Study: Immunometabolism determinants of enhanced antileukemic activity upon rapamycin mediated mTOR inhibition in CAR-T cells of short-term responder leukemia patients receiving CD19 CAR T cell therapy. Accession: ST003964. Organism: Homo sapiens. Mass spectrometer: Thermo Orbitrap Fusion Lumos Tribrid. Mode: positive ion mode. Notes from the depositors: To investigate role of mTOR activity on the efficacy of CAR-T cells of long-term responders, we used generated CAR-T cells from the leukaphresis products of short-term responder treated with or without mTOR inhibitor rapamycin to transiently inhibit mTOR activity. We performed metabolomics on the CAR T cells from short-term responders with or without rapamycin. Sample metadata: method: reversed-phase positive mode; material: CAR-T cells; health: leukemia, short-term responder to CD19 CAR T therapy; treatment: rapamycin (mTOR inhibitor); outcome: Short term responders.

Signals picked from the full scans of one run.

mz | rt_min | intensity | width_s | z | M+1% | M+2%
507.295 | 14.18 | 3.2e5 | 7 | - | - | -
363.289 | 14.18 | 3.2e5 | 4 | - | - | -
242.202 | 14.19 | 9.4e5 | 55 | - | - | -
253.216 | 14.19 | 6.8e5 | 10 | - | - | -
529.262 | 14.19 | 5.7e5 | 105 | - | - | -
407.278 | 14.19 | 5.0e5 | 30 | - | - | -
479.300 | 14.19 | 4.4e5 | 13 | - | - | -
101.509 | 14.19 | 3.7e5 | 8 | - | - | -
444.296 | 14.19 | 3.6e5 | 5 | - | - | -
419.189 | 14.19 | 3.4e5 | 8 | - | - | -
267.172 | 14.20 | 1.6e6 | 5 | - | - | -
511.251 | 14.20 | 5.2e5 | 146 | - | - | -
681.493 | 14.21 | 7.2e5 | 14 | - | - | -
395.316 | 14.21 | 4.8e5 | 7 | - | - | -
341.268 | 14.21 | 4.7e5 | 4 | - | - | -
571.309 | 14.21 | 4.1e5 | 12 | - | - | -
290.197 | 14.21 | 3.3e5 | 9 | - | - | -
379.247 | 14.21 | 3.2e5 | 5 | - | - | -
271.191 | 14.21 | 3.2e5 | 10 | - | - | -
138.099 | 14.22 | 3.2e5 | 9 | - | - | -
204.138 | 14.23 | 8.7e5 | 5 | - | - | -
249.185 | 14.23 | 7.3e5 | 7 | - | - | -
241.216 | 14.23 | 5.5e5 | 13 | - | - | -
391.247 | 14.23 | 3.6e5 | 4 | - | - | -
289.165 | 14.23 | 3.3e5 | 5 | - | - | -
437.254 | 14.23 | 3.2e5 | 6 | - | - | -
525.180 | 14.24 | 9.0e5 | 4 | - | - | -
345.152 | 14.24 | 7.4e5 | 99 | - | - | -
681.996 | 14.24 | 5.6e5 | 12 | - | - | -
379.211 | 14.24 | 3.7e5 | 4 | - | - | -
788.672 | 14.24 | 3.0e5 | 12 | - | - | -
221.117 | 14.25 | 4.2e5 | 35 | - | - | -
270.243 | 14.25 | 4.0e5 | 4 | - | - | -
395.243 | 14.25 | 3.8e5 | 29 | - | - | -
510.291 | 14.25 | 3.7e5 | 11 | - | - | -
330.264 | 14.25 | 3.6e5 | 10 | - | - | -
338.218 | 14.25 | 3.6e5 | 18 | - | - | -
256.154 | 14.25 | 3.3e5 | 20 | - | - | -
439.270 | 14.26 | 4.4e5 | 10 | - | - | -
100.014 | 14.26 | 4.1e5 | 7 | - | - | -
372.274 | 14.26 | 4.0e5 | 5 | - | - | -
475.252 | 14.26 | 3.6e5 | 5 | - | - | -
276.181 | 14.26 | 3.1e5 | 6 | - | - | -
413.179 | 14.27 | 5.7e5 | 38 | - | - | -
367.248 | 14.27 | 5.2e5 | 89 | - | - | -
339.271 | 14.27 | 4.0e5 | 28 | - | - | -
824.578 | 14.27 | 3.7e5 | 21 | - | - | -
329.005 | 14.27 | 3.7e5 | 11 | - | - | -
364.197 | 14.27 | 3.5e5 | 5 | - | - | -
112.520 | 14.27 | 3.2e5 | 7 | - | - | -
659.482 | 14.28 | 9.4e5 | 14 | - | - | -
531.278 | 14.28 | 5.1e5 | 54 | - | - | -
122.099 | 14.28 | 5.1e5 | 14 | - | - | -
483.295 | 14.28 | 4.8e5 | 85 | - | - | -
490.301 | 14.28 | 3.9e5 | 21 | - | - | -
291.195 | 14.28 | 3.9e5 | 29 | - | - | -
287.148 | 14.28 | 3.6e5 | 13 | - | - | -
475.297 | 14.28 | 3.6e5 | 7 | - | - | -
177.091 | 14.28 | 3.5e5 | 5 | - | - | -
532.312 | 14.28 | 3.3e5 | 10 | - | - | -
547.272 | 14.28 | 3.2e5 | 5 | - | - | -
357.300 | 14.28 | 2.9e5 | 6 | - | - | -
459.258 | 14.29 | 3.8e5 | 67 | - | - | -
258.170 | 14.29 | 3.8e5 | 5 | - | - | -
203.143 | 14.29 | 3.8e5 | 18 | - | - | -
227.201 | 14.30 | 3.7e5 | 8 | - | - | -
381.300 | 14.30 | 3.6e5 | 15 | - | - | -
504.281 | 14.30 | 2.9e5 | 5 | - | - | -
659.984 | 14.31 | 8.2e5 | 12 | - | - | -
453.210 | 14.31 | 6.3e5 | 93 | - | - | -
409.184 | 14.31 | 4.4e5 | 16 | - | - | -
449.326 | 14.31 | 3.3e5 | 6 | - | - | -
461.236 | 14.32 | 7.4e5 | 99 | - | - | -
372.311 | 14.32 | 6.3e5 | 13 | - | - | -
355.070 | 14.32 | 5.3e5 | 10 | - | - | -
411.311 | 14.32 | 5.0e5 | 12 | - | - | -
298.274 | 14.32 | 4.7e5 | 11 | - | - | -
550.323 | 14.32 | 4.3e5 | 11 | - | - | -
365.268 | 14.32 | 4.2e5 | 10 | - | - | -
365.136 | 14.32 | 4.0e5 | 4 | - | - | -
467.225 | 14.32 | 4.0e5 | 29 | - | - | -
523.326 | 14.32 | 3.7e5 | 4 | - | - | -
800.575 | 14.32 | 3.6e5 | 3 | - | - | -
355.285 | 14.33 | 1.5e6 | 16 | 1 | 23 | -
790.559 | 14.33 | 1.0e6 | 29 | - | - | -
163.075 | 14.33 | 9.7e5 | 8 | - | - | -
377.267 | 14.33 | 7.5e5 | 16 | - | - | -
481.279 | 14.33 | 5.3e5 | 104 | - | - | -
555.278 | 14.33 | 5.2e5 | 6 | - | - | -
479.335 | 14.33 | 4.3e5 | 4 | - | - | -
813.619 | 14.33 | 4.2e5 | 15 | - | - | -
283.190 | 14.33 | 4.0e5 | 14 | - | - | -
229.144 | 14.33 | 3.9e5 | 14 | - | - | -
421.294 | 14.33 | 3.8e5 | 15 | - | - | -
407.205 | 14.33 | 3.4e5 | 16 | - | - | -
379.247 | 14.33 | 3.2e5 | 7 | - | - | -
507.330 | 14.33 | 3.1e5 | 11 | - | - | -
613.319 | 14.33 | 3.0e5 | 3 | - | - | -
411.274 | 14.34 | 5.0e5 | 48 | - | - | -
665.461 | 14.34 | 4.5e5 | 10 | - | - | -
848.630 | 14.34 | 4.4e5 | 5 | - | - | -
850.594 | 14.34 | 3.9e5 | 6 | - | - | -
735.573 | 14.34 | 3.9e5 | 11 | - | - | -
814.560 | 14.34 | 3.8e5 | 11 | - | - | -
344.243 | 14.34 | 3.4e5 | 9 | - | - | -
339.253 | 14.34 | 3.4e5 | 8 | - | - | -
581.331 | 14.34 | 3.3e5 | 10 | - | - | -
772.549 | 14.35 | 6.2e5 | 18 | - | - | -
451.304 | 14.35 | 5.4e5 | 32 | - | - | -
504.309 | 14.35 | 5.4e5 | 2 | - | - | -
100.014 | 14.35 | 4.8e5 | 6 | - | - | -
475.251 | 14.35 | 4.0e5 | 5 | - | - | -
456.368 | 14.35 | 3.9e5 | 4 | - | - | -
393.227 | 14.35 | 3.3e5 | 10 | - | - | -
372.347 | 14.36 | 1.8e6 | 4 | - | - | -
354.337 | 14.36 | 1.5e6 | 4 | - | - | -
637.469 | 14.36 | 1.2e6 | 12 | 2 | 79 | -
394.329 | 14.36 | 9.5e5 | 4 | - | - | -
530.289 | 14.36 | 9.1e5 | 4 | - | - | -
437.215 | 14.36 | 5.9e5 | 50 | - | - | -
155.070 | 14.36 | 4.8e5 | 15 | - | - | -
465.246 | 14.36 | 4.8e5 | 7 | - | - | -
336.326 | 14.36 | 4.5e5 | 2 | - | - | -
403.232 | 14.36 | 3.7e5 | 4 | - | - | -
194.118 | 14.36 | 3.6e5 | 5 | - | - | -
535.272 | 14.36 | 3.1e5 | 5 | - | - | -
299.259 | 14.36 | 3.0e5 | 5 | - | - | -
842.590 | 14.36 | 2.9e5 | 4 | - | - | -
427.269 | 14.37 | 4.9e5 | 81 | - | - | -
320.170 | 14.37 | 4.8e5 | 25 | - | - | -
151.087 | 14.37 | 4.5e5 | 9 | - | - | -
290.197 | 14.37 | 4.4e5 | 15 | - | - | -
432.296 | 14.37 | 3.2e5 | 7 | - | - | -
309.279 | 14.38 | 1.2e6 | 6 | - | - | -
291.269 | 14.38 | 6.6e5 | 8 | - | - | -
433.294 | 14.38 | 6.2e5 | 17 | - | - | -
353.269 | 14.38 | 6.1e5 | 52 | - | - | -
462.270 | 14.38 | 5.6e5 | 36 | - | - | -
428.337 | 14.38 | 5.1e5 | 22 | - | - | -
355.211 | 14.38 | 4.7e5 | 20 | - | - | -
371.168 | 14.38 | 4.5e5 | 95 | - | - | -
455.265 | 14.38 | 3.7e5 | 6 | - | - | -
553.299 | 14.38 | 3.7e5 | 12 | - | - | -
107.086 | 14.38 | 3.5e5 | 11 | - | - | -
615.957 | 14.39 | 1.2e6 | 10 | 2 | 47 | -
429.089 | 14.39 | 8.9e5 | 4 | - | - | -
277.180 | 14.39 | 8.6e5 | 6 | - | - | -
349.273 | 14.39 | 5.9e5 | 23 | - | - | -
335.258 | 14.39 | 5.8e5 | 46 | - | - | -
346.186 | 14.39 | 4.4e5 | 10 | - | - | -
692.377 | 14.39 | 4.2e5 | 2 | - | - | -
281.211 | 14.39 | 3.8e5 | 17 | - | - | -
153.127 | 14.39 | 3.2e5 | 5 | - | - | -
544.340 | 14.40 | 7.3e5 | 6 | - | - | -
145.101 | 14.40 | 3.4e5 | 13 | - | - | -
323.258 | 14.41 | 5.4e5 | 63 | - | - | -
158.154 | 14.41 | 4.0e5 | 20 | - | - | -
197.154 | 14.41 | 4.0e5 | 12 | - | - | -
137.060 | 14.41 | 3.9e5 | 8 | - | - | -
376.197 | 14.41 | 3.8e5 | 15 | - | - | -
100.013 | 14.41 | 3.2e5 | 3 | - | - | -
615.455 | 14.42 | 1.5e6 | 13 | - | - | -
359.168 | 14.42 | 4.2e5 | 108 | - | - | -
225.149 | 14.42 | 4.0e5 | 6 | - | - | -
576.412 | 14.42 | 3.9e5 | 3 | - | - | -
358.295 | 14.42 | 3.3e5 | 5 | - | - | -
430.243 | 14.42 | 3.0e5 | 4 | - | - | -
502.374 | 14.43 | 4.7e5 | 10 | - | - | -
379.173 | 14.43 | 4.6e5 | 8 | - | - | -
304.212 | 14.43 | 4.4e5 | 8 | - | - | -
217.105 | 14.43 | 3.5e5 | 3 | - | - | -
650.405 | 14.43 | 3.4e5 | 5 | - | - | -
620.437 | 14.43 | 3.0e5 | 3 | - | - | -
115.964 | 14.44 | 6.1e5 | 167 | - | - | -
383.168 | 14.44 | 5.7e5 | 108 | - | - | -
185.117 | 14.44 | 3.9e5 | 7 | - | - | -
414.321 | 14.44 | 3.4e5 | 6 | - | - | -
233.154 | 14.44 | 3.0e5 | 2 | - | - | -
531.408 | 14.45 | 1.1e6 | 29 | - | - | -
122.101 | 14.45 | 6.3e5 | 4 | - | - | -
467.300 | 14.45 | 4.7e5 | 89 | - | - | -
267.232 | 14.45 | 4.7e5 | 19 | - | - | -
532.385 | 14.45 | 4.5e5 | 4 | - | - | -
337.237 | 14.45 | 4.5e5 | 4 | - | - | -
546.488 | 14.45 | 4.4e5 | 2 | - | - | -
547.273 | 14.45 | 3.0e5 | 8 | - | - | -
269.211 | 14.46 | 1.0e6 | 5 | - | - | -
367.284 | 14.46 | 8.9e5 | 10 | - | - | -
444.332 | 14.46 | 6.2e5 | 27 | - | - | -
200.201 | 14.46 | 6.1e5 | 5 | - | - | -
763.595 | 14.46 | 4.1e5 | 19 | - | - | -
100.014 | 14.46 | 3.8e5 | 8 | - | - | -
430.316 | 14.46 | 3.2e5 | 5 | - | - | -
593.442 | 14.47 | 1.7e6 | 12 | - | - | -
400.306 | 14.47 | 4.7e5 | 6 | - | - | -
474.270 | 14.47 | 3.5e5 | 9 | - | - | -
219.174 | 14.48 | 6.6e5 | 4 | - | - | -
449.326 | 14.48 | 5.6e5 | 20 | - | - | -
488.358 | 14.48 | 5.1e5 | 6 | - | - | -
449.289 | 14.48 | 4.6e5 | 66 | - | - | -
286.238 | 14.48 | 4.1e5 | 3 | - | - | -
407.205 | 14.48 | 3.5e5 | 4 | - | - | -
518.333 | 14.48 | 3.4e5 | 6 | - | - | -
113.017 | 14.49 | 5.6e5 | 46 | - | - | -
258.243 | 14.49 | 4.9e5 | 6 | - | - | -
263.164 | 14.49 | 3.9e5 | 5 | - | - | -
467.226 | 14.49 | 3.1e5 | 7 | - | - | -
681.488 | 14.49 | 3.1e5 | 6 | - | - | -
381.300 | 14.50 | 6.9e5 | 13 | - | - | -
363.289 | 14.50 | 4.9e5 | 36 | - | - | -
479.263 | 14.50 | 3.8e5 | 6 | - | - | -
339.216 | 14.50 | 3.6e5 | 6 | - | - | -
283.227 | 14.50 | 3.4e5 | 6 | - | - | -
788.673 | 14.50 | 3.3e5 | 8 | - | - | -
593.944 | 14.51 | 1.2e6 | 9 | 2 | 42 | -
360.311 | 14.51 | 7.2e5 | 7 | - | - | -
330.191 | 14.51 | 6.2e5 | 15 | - | - | -
153.055 | 14.51 | 5.2e5 | 40 | - | - | -
499.289 | 14.51 | 4.9e5 | 42 | - | - | -
412.342 | 14.51 | 4.6e5 | 8 | - | - | -
165.127 | 14.51 | 3.7e5 | 35 | - | - | -
354.337 | 14.52 | 1.5e6 | 4 | - | - | -
394.329 | 14.52 | 1.2e6 | 4 | - | - | -
255.232 | 14.52 | 5.1e5 | 11 | - | - | -
291.230 | 14.52 | 4.7e5 | 2 | - | - | -
422.239 | 14.52 | 4.6e5 | 35 | - | - | -
388.269 | 14.52 | 4.5e5 | 16 | - | - | -
393.228 | 14.52 | 3.7e5 | 10 | - | - | -
366.212 | 14.52 | 3.6e5 | 13 | - | - | -
409.184 | 14.52 | 3.6e5 | 13 | - | - | -
523.288 | 14.52 | 2.9e5 | 5 | - | - | -
365.267 | 14.53 | 5.0e5 | 18 | - | - | -
407.242 | 14.53 | 4.1e5 | 9 | - | - | -
307.153 | 14.53 | 4.1e5 | 17 | - | - | -
424.255 | 14.53 | 4.0e5 | 3 | - | - | -
555.278 | 14.53 | 4.0e5 | 8 | - | - | -
437.254 | 14.53 | 3.9e5 | 17 | - | - | -
302.160 | 14.53 | 3.7e5 | 5 | - | - | -
470.260 | 14.53 | 3.3e5 | 5 | - | - | -
259.169 | 14.54 | 1.4e6 | 5 | - | - | -
383.243 | 14.54 | 5.4e5 | 88 | - | - | -
451.305 | 14.54 | 5.4e5 | 12 | - | - | -
511.290 | 14.54 | 4.4e5 | 8 | - | - | -
464.248 | 14.54 | 4.1e5 | 7 | - | - | -
423.275 | 14.54 | 3.9e5 | 17 | - | - | -
519.278 | 14.54 | 3.5e5 | 6 | - | - | -
649.401 | 14.55 | 6.9e5 | 19 | - | - | -
477.230 | 14.55 | 6.4e5 | 72 | - | - | -
416.337 | 14.55 | 6.1e5 | 43 | - | - | -
340.321 | 14.55 | 5.8e5 | 3 | - | - | -
490.301 | 14.55 | 5.3e5 | 23 | - | - | -
277.180 | 14.55 | 4.6e5 | 19 | - | - | -
177.091 | 14.55 | 4.4e5 | 9 | - | - | -
527.247 | 14.55 | 4.4e5 | 4 | - | - | -
527.284 | 14.55 | 3.6e5 | 4 | - | - | -
569.294 | 14.55 | 3.1e5 | 3 | - | - | -
571.429 | 14.56 | 1.8e6 | 7 | 2 | 45 | -
813.684 | 14.56 | 1.4e6 | 65 | - | - | -
342.300 | 14.56 | 1.3e6 | 8 | - | - | -
785.588 | 14.56 | 6.6e5 | 60 | - | - | -
214.217 | 14.56 | 5.2e5 | 12 | - | - | -
531.278 | 14.56 | 5.0e5 | 25 | - | - | -
167.070 | 14.56 | 4.8e5 | 12 | - | - | -
806.569 | 14.56 | 4.2e5 | 6 | - | - | -
293.211 | 14.56 | 3.9e5 | 5 | - | - | -
286.165 | 14.56 | 3.9e5 | 5 | - | - | -
366.248 | 14.56 | 3.1e5 | 11 | - | - | -
307.263 | 14.57 | 8.5e5 | 16 | - | - | -
315.180 | 14.57 | 5.0e5 | 28 | - | - | -
860.510 | 14.57 | 4.3e5 | 12 | - | - | -
421.294 | 14.57 | 3.5e5 | 7 | - | - | -
191.143 | 14.57 | 3.1e5 | 6 | - | - | -
299.062 | 14.58 | 8.4e5 | 3 | - | - | -
149.045 | 14.58 | 5.2e5 | 3 | - | - | -
248.059 | 14.58 | 4.7e5 | 4 | - | - | -
179.143 | 14.58 | 4.6e5 | 10 | - | - | -
371.101 | 14.59 | 1.4e6 | 7 | - | - | -
787.669 | 14.59 | 6.7e5 | 77 | - | - | -
363.219 | 14.59 | 5.0e5 | 10 | - | - | -
395.316 | 14.59 | 4.9e5 | 24 | - | - | -
101.509 | 14.59 | 4.2e5 | 22 | - | - | -
789.615 | 14.59 | 3.9e5 | 7 | - | - | -
407.279 | 14.59 | 3.7e5 | 4 | - | - | -
820.546 | 14.59 | 3.4e5 | 8 | - | - | -
465.430 | 14.60 | 7.3e5 | 16 | - | - | -
370.331 | 14.60 | 6.4e5 | 15 | - | - | -
100.013 | 14.60 | 4.4e5 | 6 | - | - | -
814.559 | 14.60 | 4.3e5 | 14 | - | - | -
265.180 | 14.60 | 3.9e5 | 8 | - | - | -
325.274 | 14.61 | 9.6e5 | 15 | - | - | -
207.018 | 14.61 | 5.6e5 | 33 | - | - | -
244.154 | 14.61 | 4.4e5 | 15 | - | - | -
111.044 | 14.61 | 4.2e5 | 46 | - | - | -
227.201 | 14.61 | 3.8e5 | 18 | - | - | -
549.416 | 14.62 | 1.3e6 | 8 | 2 | 61 | -
414.358 | 14.62 | 6.7e5 | 11 | - | - | -
482.457 | 14.62 | 5.1e5 | 9 | - | - | -
327.217 | 14.62 | 5.0e5 | 8 | - | - | -
539.322 | 14.62 | 4.2e5 | 5 | - | - | -
508.311 | 14.62 | 3.8e5 | 6 | - | - | -
185.117 | 14.62 | 3.0e5 | 6 | - | - | -
251.201 | 14.62 | 2.9e5 | 3 | - | - | -
480.309 | 14.63 | 1.1e6 | 5 | 1 | 40 | -
389.305 | 14.63 | 6.3e5 | 6 | - | - | -
791.563 | 14.63 | 5.4e5 | 35 | - | - | -
763.595 | 14.63 | 4.6e5 | 8 | - | - | -
508.276 | 14.63 | 3.2e5 | 4 | - | - | -
105.954 | 14.64 | 4.6e5 | 3 | - | - | -
315.180 | 14.64 | 4.2e5 | 3 | - | - | -
343.211 | 14.64 | 3.9e5 | 3 | - | - | -
552.338 | 14.64 | 3.8e5 | 3 | - | - | -
527.403 | 14.65 | 6.5e5 | 7 | - | - | -
299.185 | 14.65 | 3.8e5 | 23 | - | - | -
449.290 | 14.65 | 3.7e5 | 4 | - | - | -
768.554 | 14.66 | 5.5e5 | 6 | - | - | -
486.379 | 14.66 | 4.8e5 | 16 | - | - | -
676.547 | 14.66 | 4.2e5 | 8 | - | - | -
271.190 | 14.66 | 3.8e5 | 6 | - | - | -
804.551 | 14.66 | 3.6e5 | 4 | - | - | -
191.180 | 14.66 | 3.1e5 | 5 | - | - | -
337.202 | 14.67 | 4.8e5 | 26 | - | - | -
410.275 | 14.67 | 4.7e5 | 15 | - | - | -
267.232 | 14.67 | 4.5e5 | 9 | - | - | -
426.270 | 14.67 | 3.2e5 | 6 | - | - | -
283.263 | 14.68 | 1.1e6 | 6 | - | - | -
333.279 | 14.68 | 6.3e5 | 4 | - | - | -
122.100 | 14.68 | 6.0e5 | 6 | - | - | -
455.264 | 14.68 | 5.1e5 | 21 | - | - | -
405.299 | 14.68 | 3.7e5 | 5 | - | - | -
446.240 | 14.68 | 3.1e5 | 3 | - | - | -
369.300 | 14.69 | 1.1e6 | 6 | - | - | -
391.283 | 14.69 | 1.1e6 | 5 | - | - | -
223.989 | 14.69 | 8.9e5 | 57 | - | - | -
351.289 | 14.69 | 8.9e5 | 9 | - | - | -
365.305 | 14.69 | 7.8e5 | 41 | - | - | -
395.278 | 14.69 | 7.6e5 | 10 | - | - | -
357.152 | 14.69 | 5.6e5 | 92 | - | - | -
427.194 | 14.69 | 5.4e5 | 66 | - | - | -
735.573 | 14.69 | 4.9e5 | 19 | - | - | -
379.211 | 14.69 | 4.9e5 | 4 | - | - | -
365.233 | 14.69 | 4.7e5 | 5 | - | - | -
442.353 | 14.69 | 4.6e5 | 8 | - | - | -
815.696 | 14.69 | 4.3e5 | 26 | - | - | -
265.253 | 14.69 | 4.3e5 | 3 | - | - | -
293.248 | 14.69 | 3.6e5 | 3 | - | - | -
430.280 | 14.69 | 3.5e5 | 5 | - | - | -
555.315 | 14.69 | 3.4e5 | 9 | - | - | -
417.210 | 14.70 | 5.9e5 | 4 | - | - | -
437.255 | 14.70 | 5.6e5 | 10 | - | - | -
339.217 | 14.70 | 4.3e5 | 4 | - | - | -
263.164 | 14.70 | 4.3e5 | 6 | - | - | -
480.281 | 14.70 | 4.1e5 | 6 | - | - | -
527.905 | 14.70 | 4.0e5 | 6 | - | - | -
591.299 | 14.70 | 4.0e5 | 6 | - | - | -
402.285 | 14.70 | 3.7e5 | 5 | - | - | -
360.311 | 14.70 | 3.7e5 | 7 | - | - | -
369.152 | 14.70 | 3.5e5 | 4 | - | - | -
524.306 | 14.70 | 3.4e5 | 5 | - | - | -
244.154 | 14.71 | 5.9e5 | 8 | - | - | -
510.291 | 14.71 | 5.1e5 | 24 | - | - | -
283.190 | 14.71 | 4.7e5 | 10 | - | - | -
500.394 | 14.71 | 4.4e5 | 5 | - | - | -
465.247 | 14.71 | 4.0e5 | 14 | - | - | -
522.291 | 14.71 | 3.9e5 | 7 | - | - | -
194.009 | 14.71 | 1.3e6 | 4 | - | - | -
369.125 | 14.71 | 5.0e5 | 3 | - | - | -
349.201 | 14.71 | 4.8e5 | 15 | - | - | -
151.148 | 14.71 | 4.7e5 | 27 | - | - | -
137.060 | 14.71 | 3.7e5 | 6 | - | - | -
284.911 | 14.72 | 5.7e5 | 49 | - | - | -
323.295 | 14.72 | 5.3e5 | 5 | - | - | -
763.594 | 14.72 | 5.1e5 | 11 | - | - | -
366.212 | 14.72 | 4.9e5 | 11 | - | - | -
542.405 | 14.72 | 4.8e5 | 6 | - | - | -
287.148 | 14.72 | 4.4e5 | 6 | - | - | -
229.144 | 14.72 | 3.9e5 | 4 | - | - | -
522.328 | 14.72 | 3.8e5 | 3 | - | - | -
810.600 | 14.73 | 1.6e6 | 64 | - | - | -
759.573 | 14.73 | 1.2e6 | 26 | - | - | -
734.569 | 14.73 | 1.2e6 | 51 | - | - | -
473.236 | 14.73 | 7.8e5 | 104 | - | - | -
573.288 | 14.73 | 4.8e5 | 6 | - | - | -
167.070 | 14.73 | 4.7e5 | 14 | - | - | -
367.248 | 14.73 | 4.0e5 | 5 | - | - | -
411.275 | 14.73 | 3.6e5 | 7 | - | - | -
675.544 | 14.74 | 8.0e5 | 65 | - | - | -
810.557 | 14.74 | 6.9e5 | 6 | - | - | -
251.201 | 14.74 | 4.7e5 | 5 | - | - | -
295.116 | 14.74 | 4.6e5 | 20 | - | - | -
451.342 | 14.74 | 4.3e5 | 9 | - | - | -
386.254 | 14.74 | 4.3e5 | 6 | - | - | -
459.257 | 14.74 | 3.9e5 | 6 | - | - | -
525.305 | 14.74 | 3.6e5 | 12 | - | - | -
283.116 | 14.74 | 3.0e5 | 6 | - | - | -
766.532 | 14.75 | 8.3e5 | 5 | - | - | -
854.582 | 14.75 | 4.7e5 | 6 | - | - | -
435.309 | 14.75 | 4.2e5 | 23 | - | - | -
349.310 | 14.75 | 3.4e5 | 2 | - | - | -
525.267 | 14.75 | 3.2e5 | 3 | - | - | -
370.332 | 14.76 | 7.8e5 | 4 | - | - | -
